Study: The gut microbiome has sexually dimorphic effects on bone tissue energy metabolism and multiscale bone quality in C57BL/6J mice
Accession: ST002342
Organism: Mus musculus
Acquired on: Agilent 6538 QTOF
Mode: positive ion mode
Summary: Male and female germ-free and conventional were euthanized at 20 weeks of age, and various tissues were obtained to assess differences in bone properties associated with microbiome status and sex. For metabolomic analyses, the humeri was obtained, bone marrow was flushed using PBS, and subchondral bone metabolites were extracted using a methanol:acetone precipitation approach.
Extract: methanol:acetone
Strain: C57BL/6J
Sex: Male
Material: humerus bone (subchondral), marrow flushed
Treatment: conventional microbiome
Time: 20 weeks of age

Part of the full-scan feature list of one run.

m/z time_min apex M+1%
132.099 21.48 1.4e3 -
126.997 21.48 1.3e3 -
116.102 21.48 1.2e3 -
248.893 21.50 1.8e3 -
172.089 21.50 1.1e3 -
239.234 21.53 1.1e3 -
141.953 21.55 1.1e3 -
128.960 21.55 9.8e2 -
142.974 21.57 2.7e3 -
245.127 21.57 1.1e3 -
243.882 21.57 1.1e3 -
160.982 21.62 1.9e3 -
200.945 21.66 1.2e3 -
259.108 21.66 1.1e3 -
126.957 21.68 2.3e3 -
267.113 21.68 1.3e3 -
120.078 21.68 1.3e3 -
289.155 21.68 1.1e3 -
256.261 21.68 8.6e2 -
414.266 21.68 8.2e2 -
124.160 21.68 7.4e2 -
297.164 21.71 1.3e3 -
132.063 21.73 1.2e3 -
136.045 21.73 7.8e2 -
124.963 21.75 4.4e3 -
111.940 21.75 2.2e3 -
285.276 21.75 1.3e3 -
193.159 21.80 9.8e2 -
113.935 21.82 1.3e3 -
114.088 21.82 1.2e3 -
369.345 21.82 9.3e2 -
291.187 21.84 1.0e3 -
319.219 21.87 9.4e2 -
334.879 21.91 1.5e3 -
146.077 21.93 8.8e2 -
161.101 21.96 1.6e3 -
121.086 21.96 1.4e3 -
223.878 21.98 1.8e3 -
419.855 21.98 1.2e3 -
100.074 22.00 2.2e3 -
413.891 22.00 1.3e3 -
164.925 22.02 6.4e3 -
590.801 22.02 3.4e3 -
362.890 22.05 4.8e3 -
447.872 22.05 3.5e3 -
308.853 22.05 3.2e3 -
590.809 22.05 3.1e3 -
478.807 22.05 2.3e3 -
200.950 22.05 1.9e3 -
648.760 22.05 1.9e3 -
132.063 22.05 1.8e3 -
422.846 22.05 1.5e3 -
845.734 22.05 1.4e3 -
706.718 22.05 1.2e3 -
706.580 22.05 1.2e3 -
592.806 22.05 1.0e3 -
335.872 22.07 6.1e3 -
505.829 22.07 4.5e3 -
532.844 22.07 2.0e3 -
565.779 22.07 1.9e3 -
733.737 22.07 1.9e3 -
507.825 22.07 1.8e3 -
354.840 22.07 1.7e3 -
226.173 22.07 1.3e3 -
395.830 22.07 1.3e3 -
277.917 22.09 6.3e3 -
250.900 22.09 5.3e3 -
420.853 22.09 3.7e3 -
563.787 22.09 2.1e3 -
310.855 22.12 2.1e3 -
172.089 22.12 1.7e3 -
124.218 22.14 6.8e3 -
192.941 22.14 6.3e3 -
148.105 22.14 3.0e3 -
338.337 22.14 2.2e3 -
337.870 22.14 2.1e3 -
124.582 22.14 2.1e3 -
393.833 22.14 2.0e3 -
133.072 22.16 2.4e3 -
124.505 22.16 2.3e3 -
231.058 22.16 1.3e3 -
124.788 22.16 1.2e3 -
174.143 22.18 3.8e3 -
124.477 22.18 3.7e3 -
260.925 22.18 2.4e3 -
158.066 22.18 2.3e3 -
124.621 22.18 2.0e3 -
269.860 22.18 1.7e3 -
273.160 22.18 1.5e3 -
192.155 22.21 6.1e3 -
124.412 22.21 3.6e3 -
124.435 22.21 3.6e3 -
124.423 22.21 3.4e3 -
124.578 22.21 2.6e3 -
331.204 22.21 1.6e3 -
175.118 22.23 3.0e3 -
161.101 22.23 2.9e3 -
165.922 22.23 2.4e3 -
245.133 22.23 1.8e3 -
318.884 22.23 1.6e3 -
454.861 22.23 1.6e3 -
217.077 22.25 2.0e3 -
305.148 22.27 4.7e3 -
215.119 22.27 2.5e3 -
215.083 22.30 2.3e3 -
233.906 22.30 2.1e3 -
189.134 22.34 1.8e3 -
262.129 22.34 1.8e3 -
641.833 22.34 1.6e3 -
162.992 22.37 3.6e3 -
284.907 22.37 2.1e3 -
175.952 22.39 2.5e3 -
319.145 22.39 1.4e3 -
104.958 22.41 2.9e3 -
259.108 22.41 2.7e3 -
522.586 22.41 2.6e3 -
349.176 22.41 2.0e3 -
153.116 22.41 2.0e3 -
550.620 22.43 5.4e3 -
311.923 22.43 2.9e3 -
332.325 22.43 2.2e3 -
453.157 22.43 2.0e3 -
231.053 22.43 1.7e3 -
472.898 22.46 3.5e3 -
146.978 22.46 3.5e3 -
522.594 22.46 2.6e3 -
331.204 22.46 1.5e3 -
198.125 22.48 5.1e3 -
437.867 22.48 3.2e3 -
254.244 22.48 2.0e3 -
369.880 22.48 1.9e3 -
198.121 22.50 4.6e3 -
289.155 22.50 2.7e3 -
368.417 22.50 2.7e3 -
213.139 22.50 2.4e3 -
268.257 22.50 2.3e3 -
641.825 22.50 2.3e3 -
404.912 22.52 5.4e3 -
124.307 22.52 2.7e3 -
551.624 22.57 2.9e3 -
124.222 22.57 2.5e3 -
709.819 22.57 2.2e3 -
116.102 22.62 2.9e3 -
489.882 22.62 2.4e3 -
505.852 22.62 2.4e3 -
421.896 22.62 2.3e3 -
139.117 22.64 5.0e3 -
777.799 22.64 2.5e3 -
546.823 22.64 2.1e3 -
625.854 22.66 3.1e3 -
175.118 22.66 2.1e3 -
404.905 22.68 6.7e3 -
557.874 22.68 2.7e3 -
284.907 22.68 2.6e3 -
923.804 22.68 2.0e3 -
761.829 22.68 1.7e3 -
447.894 22.71 4.5e3 -
709.810 22.73 2.9e3 -
104.104 22.75 6.7e3 -
420.875 22.75 6.7e3 -
530.855 22.75 2.7e3 -
855.822 22.75 2.7e3 -
573.840 22.75 2.7e3 -
938.768 22.75 2.1e3 -
845.791 22.77 2.3e3 -
410.847 22.77 2.3e3 -
913.776 22.77 2.1e3 -
556.856 22.80 4.9e3 -
693.843 22.80 2.8e3 -
718.845 22.80 1.9e3 -
583.873 22.82 2.9e3 -
750.783 22.82 2.2e3 -
213.139 22.82 2.2e3 -
124.326 22.82 1.6e3 -
289.119 22.84 3.3e3 -
666.822 22.86 2.8e3 -
298.965 22.89 2.6e3 -
490.861 22.89 2.6e3 -
705.573 22.89 2.5e3 -
598.842 22.91 3.6e3 -
368.417 22.91 1.9e3 -
641.825 22.91 1.9e3 -
886.755 22.91 1.9e3 -
558.852 22.93 2.3e3 -
104.954 22.96 3.7e3 -
268.257 22.96 2.3e3 -
870.784 22.96 2.0e3 -
614.810 22.96 2.0e3 -
404.905 22.98 7.2e3 -
270.975 22.98 6.5e3 -
447.901 22.98 3.7e3 -
146.978 22.98 2.3e3 -
573.840 22.98 2.1e3 -
352.890 23.02 6.6e3 -
379.913 23.02 2.5e3 -
530.847 23.02 2.2e3 -
734.812 23.02 2.2e3 -
128.140 23.02 2.1e3 -
802.797 23.07 2.3e3 -
101.114 23.09 2.6e3 -
812.830 23.09 2.6e3 -
626.838 23.11 2.3e3 -
254.244 23.11 2.3e3 -
133.956 23.14 3.0e3 -
379.907 23.14 2.6e3 -
948.802 23.14 2.0e3 -
991.794 23.18 1.7e3 -
422.875 23.21 3.2e3 -
719.843 23.21 2.6e3 -
227.158 23.21 2.6e3 -
682.794 23.21 2.2e3 -
556.848 23.23 6.1e3 -
692.827 23.25 7.0e3 -
676.854 23.25 6.8e3 -
744.839 23.25 5.8e3 -
896.785 23.27 4.1e3 -
437.183 23.27 3.9e3 -
447.894 23.27 3.6e3 -
625.854 23.27 1.9e3 -
472.898 23.32 6.7e3 -
762.809 23.32 2.9e3 -
855.818 23.32 2.5e3 -
802.797 23.32 2.1e3 -
213.139 23.32 2.0e3 -
1016.786 23.32 2.0e3 -
828.802 23.34 5.1e3 -
1100.744 23.34 2.3e3 -
269.985 23.34 2.2e3 -
1168.732 23.34 2.2e3 -
760.812 23.36 6.5e3 -
624.837 23.36 6.2e3 -
305.154 23.36 5.6e3 -
490.861 23.36 2.5e3 -
1246.746 23.36 2.3e3 -
922.801 23.36 2.0e3 -
488.867 23.39 5.8e3 -
854.815 23.39 2.8e3 -
870.783 23.39 2.3e3 -
556.856 23.41 5.9e3 -
198.121 23.41 3.6e3 -
880.817 23.41 2.9e3 -
694.824 23.41 2.9e3 -
898.783 23.41 1.7e3 -
231.053 23.43 2.7e3 -
349.176 23.43 2.3e3 -
1236.719 23.43 1.9e3 -
1042.788 23.46 4.4e3 -
964.773 23.46 4.2e3 -
830.796 23.46 2.6e3 -
923.804 23.46 2.6e3 -
126.973 23.48 2.8e3 -
948.809 23.48 2.6e3 -
626.838 23.48 2.3e3 -
284.907 23.48 1.9e3 -
1016.794 23.48 1.8e3 -
839.831 23.48 1.8e3 -
1178.759 23.50 2.7e3 -
269.991 23.50 2.6e3 -
818.770 23.50 1.8e3 -
404.912 23.55 6.5e3 -
1032.760 23.57 2.6e3 -
231.058 23.59 2.2e3 -
598.842 23.64 2.3e3 -
269.985 23.66 2.4e3 -
133.956 23.66 2.2e3 -
1016.783 23.66 2.0e3 -
139.100 23.68 4.1e3 -
104.958 23.70 4.2e3 -
116.102 23.70 2.9e3 -
169.168 23.70 2.0e3 -
870.769 23.70 1.9e3 -
104.954 23.80 3.9e3 -
305.148 23.82 4.5e3 -
404.905 23.82 4.1e3 -
252.959 23.82 1.8e3 -
298.022 23.84 3.2e3 -
133.956 23.84 2.8e3 -
231.058 23.89 2.2e3 -
269.991 23.91 2.3e3 -
437.190 23.95 4.2e3 -
923.801 23.98 2.0e3 -
379.907 23.98 1.9e3 -
331.204 23.98 1.9e3 -
771.845 24.00 1.8e3 -
948.803 24.00 1.4e3 -
106.955 24.02 2.2e3 -
556.848 24.05 4.2e3 -
431.060 24.07 1.6e3 -
319.145 24.09 2.8e3 -
240.224 24.09 2.1e3 -
404.905 24.11 3.8e3 -
666.822 24.11 1.8e3 -
124.148 24.14 2.7e3 -
269.985 24.14 2.3e3 -
178.154 24.16 1.9e3 -
231.058 24.18 3.5e3 -
213.139 24.18 2.0e3 -
162.008 24.18 1.8e3 -
162.992 24.20 6.2e3 -
744.848 24.20 2.5e3 -
217.041 24.20 1.7e3 -
259.108 24.20 1.6e3 -
420.875 24.23 5.0e3 -
139.100 24.23 2.5e3 -
169.168 24.25 2.0e3 -
812.840 24.30 1.3e3 -
231.053 24.32 3.0e3 -
268.257 24.32 2.2e3 -
104.012 24.32 1.4e3 -
200.950 24.36 4.5e3 -
331.204 24.36 1.7e3 -
291.116 24.36 1.6e3 -
870.773 24.36 1.2e3 -
298.965 24.43 3.6e3 -
102.285 24.43 1.4e3 -
296.289 24.48 2.3e3 -
368.417 24.50 1.5e3 -
102.232 24.50 1.4e3 -
231.058 24.54 3.0e3 -
269.985 24.54 2.4e3 -
102.246 24.54 1.3e3 -
404.912 24.57 2.4e3 -
198.121 24.57 2.2e3 -
102.222 24.57 1.3e3 -
336.918 24.59 2.9e3 -
120.078 24.59 1.7e3 -
291.116 24.64 1.8e3 -
305.148 24.66 3.9e3 -
284.326 24.66 1.6e3 -
274.058 24.66 1.5e3 -
744.848 24.68 1.9e3 -
284.907 24.68 1.8e3 -
282.271 24.68 1.6e3 -
254.244 24.70 1.8e3 -
133.980 24.70 1.8e3 -
289.155 24.73 1.7e3 -
213.139 24.73 1.4e3 -
270.969 24.75 5.5e3 -
200.945 24.75 3.2e3 -
124.148 24.77 1.9e3 -
336.925 24.84 2.6e3 -
176.035 24.84 1.7e3 -
147.087 24.86 2.0e3 -
252.959 24.86 1.9e3 -
227.158 24.91 2.1e3 -
